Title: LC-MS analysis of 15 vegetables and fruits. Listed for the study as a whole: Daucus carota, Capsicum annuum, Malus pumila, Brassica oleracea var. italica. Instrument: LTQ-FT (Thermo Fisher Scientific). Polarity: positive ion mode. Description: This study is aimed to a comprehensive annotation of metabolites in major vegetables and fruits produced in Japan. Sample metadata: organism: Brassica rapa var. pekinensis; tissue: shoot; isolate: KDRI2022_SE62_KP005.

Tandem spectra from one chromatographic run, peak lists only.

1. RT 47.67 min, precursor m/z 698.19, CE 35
strong (>30%): 684.95 681.25 680.42 664.20 637.15 601.40 558.26 538.34 536.27 527.86 472.38 404.36 394.28 367.28 231.80
medium (5-30%): 635.27 568.15 529.03 391.93 355.02 301.27 231.04

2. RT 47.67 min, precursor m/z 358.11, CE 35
strong (>30%): 206.95
medium (5-30%): 340.68 294.09
weak (<5%): 339.09 276.05

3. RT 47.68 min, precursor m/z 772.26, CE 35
strong (>30%): 530.88
medium (5-30%): 772.44 753.19 742.51 730.37 705.23 658.97 650.18 638.40 591.56 579.80 575.13 531.48 526.45 468.45 445.08 431.35 408.91 385.28 369.11 350.91
weak (<5%): 605.44

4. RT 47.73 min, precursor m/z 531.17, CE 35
strong (>30%): 369.08 206.99
medium (5-30%): 351.06 174.99
weak (<5%): 513.00 415.23 333.24 290.93 224.96

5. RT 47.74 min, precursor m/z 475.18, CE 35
strong (>30%): 458.16 457.30 451.15 449.98 432.66 385.18 330.98 328.13 309.23 303.19 293.37 266.78 226.14
medium (5-30%): 419.22 333.06 322.84 311.13 310.01 307.43 299.16 295.14 177.91

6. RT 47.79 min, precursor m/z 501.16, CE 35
strong (>30%): 339.05 176.95
medium (5-30%): 321.03
weak (<5%): 260.99 195.12 144.83

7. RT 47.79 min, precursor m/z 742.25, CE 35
strong (>30%): 716.49 530.77 501.05
medium (5-30%): 724.63 722.99 720.37 718.52 707.03 700.94 679.32 663.84 656.35 618.67 611.43 489.26 440.34 439.40 437.35 409.14 384.97 369.25 339.07

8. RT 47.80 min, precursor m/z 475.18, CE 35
strong (>30%): 467.43 466.72 458.75 457.13 431.29 429.08 419.45 394.15 344.16 329.28
medium (5-30%): 458.15 447.31 417.10 383.07 361.46 328.31 281.29 267.27 207.12 203.24 155.10

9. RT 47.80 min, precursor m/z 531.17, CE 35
strong (>30%): 370.05 369.14 352.06 207.98 206.98
medium (5-30%): 350.98 175.01
weak (<5%): 514.06 416.19 292.14 291.02 225.45 176.04

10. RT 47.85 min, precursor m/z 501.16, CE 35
strong (>30%): 338.98 176.94
medium (5-30%): 321.00
weak (<5%): 261.07 195.03 144.97

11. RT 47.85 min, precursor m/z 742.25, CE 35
strong (>30%): 530.98 501.08 339.24
medium (5-30%): 724.38 717.49 714.92 699.24 698.16 696.85 688.24 677.45 659.39 611.62 500.46 429.57 413.19 369.17 333.00
weak (<5%): 723.01 674.34 485.49 321.16

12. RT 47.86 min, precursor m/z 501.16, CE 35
strong (>30%): 340.00 339.03 178.00 176.92
medium (5-30%): 322.08 321.03
weak (<5%): 484.16 194.97 145.93 144.88

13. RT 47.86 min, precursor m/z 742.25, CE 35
strong (>30%): 553.25 550.52 531.15 502.13 500.85
medium (5-30%): 725.13 724.50 699.45 656.48 607.15 540.96 488.57 471.26 463.32 448.45 418.04 403.33 369.73 353.26 339.89 338.99 282.13

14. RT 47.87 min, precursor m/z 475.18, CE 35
strong (>30%): 466.88 457.50 441.62 439.46 431.13 327.98 320.04 313.23 299.46 290.21
medium (5-30%): 475.13 458.32 447.45 413.17 367.29 351.40 321.05 311.40 280.83 252.14 164.92

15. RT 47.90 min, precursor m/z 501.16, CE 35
strong (>30%): 338.98 176.92
medium (5-30%): 321.05 144.89
weak (<5%): 260.96 194.98

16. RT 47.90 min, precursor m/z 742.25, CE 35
strong (>30%): 500.90
medium (5-30%): 724.36 723.24 698.35 530.96 368.91 339.00
weak (<5%): 721.33 720.21 716.36 714.43 697.39 694.42 611.63 575.37 567.31 480.91 441.58 393.35 355.27 325.38 321.06

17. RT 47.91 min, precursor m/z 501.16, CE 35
strong (>30%): 340.12 339.06 177.96 176.96
medium (5-30%): 322.14 321.09
weak (<5%): 261.88 195.04 145.91 144.99

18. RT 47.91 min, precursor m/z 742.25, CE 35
strong (>30%): 725.42 724.70 702.66 699.16 650.57 599.63 566.67 559.09 502.02
medium (5-30%): 697.11 656.28 623.32 595.24 535.69 501.11 476.96 433.27 414.12 403.26 385.22 322.06 213.06

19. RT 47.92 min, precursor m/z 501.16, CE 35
strong (>30%): 341.03 340.07 338.98 179.00 177.96 176.95
medium (5-30%): 323.10 322.12 320.93
weak (<5%): 494.17 485.24 197.07 195.08 145.86 145.01

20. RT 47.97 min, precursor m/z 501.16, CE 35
strong (>30%): 340.11 339.13 322.04 178.04 176.98
medium (5-30%): 320.97
weak (<5%): 262.15 195.82 195.05 145.85 144.86

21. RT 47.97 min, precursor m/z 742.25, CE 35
strong (>30%): 725.20 724.25 667.41 660.02 532.29 501.94 498.25 424.19
medium (5-30%): 699.56 694.76 652.16 613.56 595.40 519.41 500.91 455.26 451.08 436.30 411.09 380.22 349.44 253.21

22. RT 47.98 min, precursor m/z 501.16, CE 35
strong (>30%): 341.09 340.13 339.00 179.00 177.97 176.98
medium (5-30%): 485.28 323.05 322.04 321.04 145.01
weak (<5%): 492.37 490.75 486.54 305.10 263.10 261.07 199.02 194.98 147.02 145.99

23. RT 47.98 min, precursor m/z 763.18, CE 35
strong (>30%): 539.07
weak (<5%): 569.14

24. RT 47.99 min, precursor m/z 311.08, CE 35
strong (>30%): 292.92 177.07
medium (5-30%): 291.35 283.20 279.20 275.12 270.06 253.00 221.03 175.83 146.93 145.98
weak (<5%): 304.84 302.61 296.15 266.03 258.41 251.19 239.38 233.11 187.07 149.06

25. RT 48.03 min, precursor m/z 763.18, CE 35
strong (>30%): 539.11
weak (<5%): 569.15

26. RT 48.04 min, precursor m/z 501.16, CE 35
strong (>30%): 341.08 340.07 338.96 179.07 177.97 176.90
medium (5-30%): 485.14 323.10 322.14 321.12
weak (<5%): 494.00 487.33 486.69 478.84 467.36 303.12 261.93 243.22 221.05 194.92 145.97 144.91

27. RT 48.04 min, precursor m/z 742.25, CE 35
strong (>30%): 729.24 725.79 683.81 677.51 664.13 575.17 573.75 502.89 500.77 263.50
medium (5-30%): 726.72 721.42 717.42 711.71 700.29 662.96 660.05 578.18 550.28 463.40 415.45 410.47

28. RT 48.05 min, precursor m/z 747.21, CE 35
strong (>30%): 523.17
weak (<5%): 553.22 329.15

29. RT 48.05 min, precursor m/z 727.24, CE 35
strong (>30%): 709.16 679.09 528.95 517.15 385.09 369.06 367.09 223.10
medium (5-30%): 702.64 672.64 633.06 600.76 592.31 531.03 525.13 522.03 497.05 483.18 404.10 356.62 352.77 350.99

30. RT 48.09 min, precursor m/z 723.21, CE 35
strong (>30%): 369.02 355.02
medium (5-30%): 351.11 207.07
weak (<5%): 705.48 704.55 702.44 693.13 687.02 601.29 561.07 545.36 460.16 337.09 263.10 235.02 225.13

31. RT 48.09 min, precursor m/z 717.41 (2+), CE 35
strong (>30%): 680.02 623.49
medium (5-30%): 1150.58 1108.49 1037.48 962.50 925.52 924.52 923.57 849.54 795.42 752.47 708.73 682.30 671.14 666.07 614.69 609.55 575.98 510.31 326.19 284.05

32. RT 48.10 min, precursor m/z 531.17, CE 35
strong (>30%): 369.01 351.06 207.05
medium (5-30%): 174.89
weak (<5%): 521.95 518.94 513.10 303.12 291.02

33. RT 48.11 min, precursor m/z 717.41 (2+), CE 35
strong (>30%): 680.52 679.80 623.54
medium (5-30%): 1150.57 1109.55 1108.48 1037.48 962.49 925.45 924.48 795.48 752.44 708.64 682.28 666.22 624.46 614.65 609.34 510.29 397.17 326.08 284.08

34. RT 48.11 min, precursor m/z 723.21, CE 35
strong (>30%): 369.03 355.01
medium (5-30%): 705.11 370.19 356.10 351.11 337.08 207.97 207.07
weak (<5%): 706.08 703.96 679.49 576.36 560.86 416.05 352.02 334.60 318.87 291.14 246.99 233.10 215.00

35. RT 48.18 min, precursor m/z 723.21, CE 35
strong (>30%): 369.10 355.12
medium (5-30%): 351.03 337.07 207.00
weak (<5%): 560.91

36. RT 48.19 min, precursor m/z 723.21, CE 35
strong (>30%): 369.08 355.07
medium (5-30%): 370.00 356.18 351.06 337.12 206.98
weak (<5%): 706.47 705.57 704.44 679.94 615.71 561.03 368.47 338.11 303.32 223.20 208.03

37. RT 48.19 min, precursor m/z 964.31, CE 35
strong (>30%): 946.74 932.48 876.49 765.37 752.88 676.13 640.19
medium (5-30%): 933.26 931.31 919.97 896.80 887.66 864.68 804.28 739.16 665.27 626.47 599.39 553.53 505.27 464.10 357.19

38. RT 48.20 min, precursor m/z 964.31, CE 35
strong (>30%): 947.53 944.61 929.46 928.19 731.55
medium (5-30%): 930.55 866.90 836.22 810.33 802.24 752.55 748.47 739.70 625.75 536.19 450.36 268.35

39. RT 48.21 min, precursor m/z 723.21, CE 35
strong (>30%): 371.03 370.02 369.08 357.17 356.10 355.15
medium (5-30%): 707.21 693.36 650.97 352.74 352.08 209.05 207.98 207.15
weak (<5%): 697.73 681.28 645.87 643.25 563.16 534.97 337.04 319.12

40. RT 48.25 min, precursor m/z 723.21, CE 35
strong (>30%): 369.02 355.12
medium (5-30%): 351.21 337.02 207.00
weak (<5%): 704.60 690.25 687.16 560.88 350.60 290.94

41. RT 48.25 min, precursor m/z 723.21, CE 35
strong (>30%): 369.04 355.06
medium (5-30%): 370.03 356.13 350.98 337.09 207.02
weak (<5%): 704.93 562.29 561.13 560.46 338.17 211.21

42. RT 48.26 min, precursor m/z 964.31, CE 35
strong (>30%): 947.64 945.56 935.94 918.42 881.88 875.31 817.23 774.03 739.25 719.62 663.32 662.03 587.29 584.15
medium (5-30%): 908.68 877.59 862.53 848.23 782.07 752.44 664.29 654.33

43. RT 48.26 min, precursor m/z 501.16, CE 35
strong (>30%): 339.12 176.99
medium (5-30%): 338.52 321.08
weak (<5%): 483.18 425.38 423.11 386.54 260.96 248.11 214.93 145.00

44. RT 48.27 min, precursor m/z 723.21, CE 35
strong (>30%): 371.07 370.10 369.04 357.00 356.11 355.07
medium (5-30%): 707.13 693.27 688.09 652.42 648.37 562.77 353.52 352.38 351.00 339.01 281.25 222.07 209.12 208.01 207.03
weak (<5%): 337.09

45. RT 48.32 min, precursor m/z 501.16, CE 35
strong (>30%): 338.98 177.01
medium (5-30%): 321.10
weak (<5%): 483.12 426.17 367.98 305.15 303.15 261.03 144.86

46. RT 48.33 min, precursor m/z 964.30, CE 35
strong (>30%): 947.67 945.28 941.12 922.46 888.65 879.07 871.75 752.50 713.98 640.27 578.40
medium (5-30%): 942.47 935.57 932.19 920.81 919.17 882.57 881.72 831.51 771.09 682.65 429.48

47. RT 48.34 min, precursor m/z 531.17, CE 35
strong (>30%): 368.97 206.94
medium (5-30%): 513.20 351.14 174.95
weak (<5%): 522.76 516.50 513.93 495.48 469.52 333.12 291.00 229.20 155.96

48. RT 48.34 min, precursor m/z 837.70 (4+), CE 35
strong (>30%): 1084.83 1058.34 1029.60 958.03 925.21 924.40 904.59 891.46 828.79 809.51 775.90 752.62 577.44
medium (5-30%): 1213.42 1128.72 1128.00 1028.50 910.89 794.97 790.33 733.56 723.66

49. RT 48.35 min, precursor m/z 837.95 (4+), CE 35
strong (>30%): 1084.85 1058.27 1029.50 957.99 924.46 904.53 873.03 828.76 809.31 577.46
medium (5-30%): 1213.24 1045.75 1000.25 958.89 915.10 872.25 822.34 815.33 790.48 765.49 733.44 667.13

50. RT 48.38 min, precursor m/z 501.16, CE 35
strong (>30%): 339.00 177.00
medium (5-30%): 321.04
weak (<5%): 483.14 291.25 261.13 194.97 144.93

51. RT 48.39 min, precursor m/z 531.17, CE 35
strong (>30%): 368.94 351.06 207.02
medium (5-30%): 513.11 174.89
weak (<5%): 495.21 470.40 370.97 369.61 332.99 326.01 321.21 290.99 229.21 224.92

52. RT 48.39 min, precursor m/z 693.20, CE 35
strong (>30%): 368.97 325.09 206.97
medium (5-30%): 351.03 307.02
weak (<5%): 675.22 674.12 671.42 667.12 654.22 603.25 530.31 467.29 399.21 384.78 343.74 333.17 290.97

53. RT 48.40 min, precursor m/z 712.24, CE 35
strong (>30%): 694.20 693.36 575.36 501.58 500.96
medium (5-30%): 711.96 695.00 691.44 675.79 651.54 650.35 627.01 598.97 596.27 567.51 549.79 517.32 440.16 353.11 339.13 305.96 247.08

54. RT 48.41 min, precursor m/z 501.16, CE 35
strong (>30%): 340.10 338.93 322.17 178.02 176.95
medium (5-30%): 484.17 277.13
weak (<5%): 485.96 476.84 458.31 440.66 385.33 373.34 371.20 355.01 324.14 321.12 313.33 269.23 234.00 195.22 144.91

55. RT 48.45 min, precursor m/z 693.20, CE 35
strong (>30%): 369.00 325.10 207.09
medium (5-30%): 674.94 351.11 307.09
weak (<5%): 684.06 675.62 656.50 655.55 646.81 607.50 594.61 588.29 578.87 562.18 530.40 332.73 273.06 263.18

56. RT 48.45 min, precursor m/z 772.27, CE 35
strong (>30%): 754.15 729.40 728.37 710.13 544.37 531.07 445.19 280.98 262.13
medium (5-30%): 744.00 740.47 739.50 736.04 709.53 650.47 635.22 595.24 581.70 563.52 553.34 526.18 503.27

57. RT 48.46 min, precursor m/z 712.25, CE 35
strong (>30%): 694.22 526.45 501.00 452.02
medium (5-30%): 711.85 684.46 680.24 677.71 671.23 656.28 643.82 605.78 576.40 566.31 552.43 521.59 492.41 470.93 442.16 435.89
weak (<5%): 651.68 380.02

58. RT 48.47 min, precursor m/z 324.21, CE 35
strong (>30%): 268.16
weak (<5%): 306.11 212.04

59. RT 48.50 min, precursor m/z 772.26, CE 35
strong (>30%): 753.61 752.87 740.56 719.95 703.90 698.31 686.21 682.34 679.24 667.37 554.65 519.83 481.21 424.29 251.23
medium (5-30%): 772.21 752.10 744.83 736.02 711.04 503.12 344.21

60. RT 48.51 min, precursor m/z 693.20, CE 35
strong (>30%): 369.09 325.03 206.93
medium (5-30%): 675.34 674.26 351.06 306.78
weak (<5%): 676.58 605.54 598.47 536.11 535.14 531.21 512.84 438.45 407.08 341.19 317.40 273.77 247.10 245.06 214.00

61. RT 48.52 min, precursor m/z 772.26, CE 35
strong (>30%): 741.39 471.23
medium (5-30%): 755.55 754.48 749.75 747.86 736.28 724.31 706.69 652.19 643.48 621.30 620.30 610.62 606.32 564.72 491.51 486.43 399.09 379.12 336.82 275.06

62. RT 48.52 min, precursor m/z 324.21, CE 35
strong (>30%): 268.15
weak (<5%): 306.02 212.12

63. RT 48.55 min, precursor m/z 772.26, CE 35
strong (>30%): 753.96 673.75 665.68 659.78 650.10 632.43 541.38 491.20 369.28
medium (5-30%): 754.63 717.31 715.16 703.21 699.27 577.37 574.86 558.35 544.78 477.05 435.90 368.51 308.41
